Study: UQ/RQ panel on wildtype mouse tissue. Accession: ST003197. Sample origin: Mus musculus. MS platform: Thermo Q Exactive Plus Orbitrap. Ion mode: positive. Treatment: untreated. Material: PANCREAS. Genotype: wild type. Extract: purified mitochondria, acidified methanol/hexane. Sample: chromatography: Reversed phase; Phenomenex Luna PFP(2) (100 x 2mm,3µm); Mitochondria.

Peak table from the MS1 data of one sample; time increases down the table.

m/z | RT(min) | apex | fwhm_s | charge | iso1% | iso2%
834.599 | 10.47 | 3.5e4 | 2 | - | - | -
849.458 | 10.47 | 2.2e4 | 1 | - | - | -
820.438 | 10.47 | 4.9e4 | 24 | - | - | -
822.438 | 10.47 | 3.5e4 | 6 | - | - | -
867.451 | 10.47 | 3.4e4 | 11 | - | - | -
912.564 | 10.47 | 2.5e4 | 6 | - | - | -
794.435 | 10.47 | 2.4e4 | 2 | 1 | 45 | -
772.520 | 10.48 | 3.1e4 | 2 | - | - | -
844.446 | 10.48 | 2.7e4 | 3 | - | - | -
846.469 | 10.48 | 2.5e4 | 5 | - | - | -
907.524 | 10.48 | 4.4e4 | 2 | - | - | -
823.443 | 10.48 | 2.5e4 | 1 | - | - | -
913.437 | 10.48 | 2.5e4 | 3 | 1 | 64 | -
706.543 | 10.48 | 2.2e4 | 1 | - | - | -
815.548 | 10.49 | 2.7e4 | 3 | - | - | -
832.248 | 10.49 | 3.3e4 | 8 | - | - | -
802.641 | 10.49 | 2.9e4 | 9 | - | - | -
803.451 | 10.49 | 2.7e4 | 2 | - | - | -
736.535 | 10.50 | 6.6e4 | 7 | - | - | -
940.474 | 10.50 | 2.4e4 | 2 | - | - | -
822.454 | 10.50 | 3.5e4 | 1 | 1 | 74 | -
851.484 | 10.50 | 2.8e4 | 2 | - | - | -
864.442 | 10.50 | 2.5e4 | 7 | - | - | -
879.586 | 10.50 | 4.0e4 | 37 | - | - | -
891.449 | 10.50 | 3.5e4 | 12 | - | - | -
891.625 | 10.50 | 2.7e4 | 5 | - | - | -
845.468 | 10.50 | 2.2e4 | 3 | - | - | -
834.238 | 10.50 | 2.7e4 | 68 | - | - | -
880.624 | 10.51 | 3.4e4 | 1 | - | - | -
829.514 | 10.51 | 2.5e4 | 1 | - | - | -
821.464 | 10.51 | 2.3e4 | 3 | - | - | -
913.435 | 10.52 | 2.5e4 | 1 | - | - | -
818.592 | 10.52 | 7.5e4 | 2 | - | - | -
828.531 | 10.52 | 3.5e4 | 3 | - | - | -
834.498 | 10.52 | 2.5e4 | 4 | - | - | -
880.599 | 10.53 | 4.2e4 | 3 | - | - | -
795.569 | 10.53 | 3.0e4 | 12 | - | - | -
931.520 | 10.53 | 2.8e4 | 4 | - | - | -
901.557 | 10.53 | 2.3e4 | 23 | - | - | -
815.680 | 10.54 | 6.2e4 | 22 | - | - | -
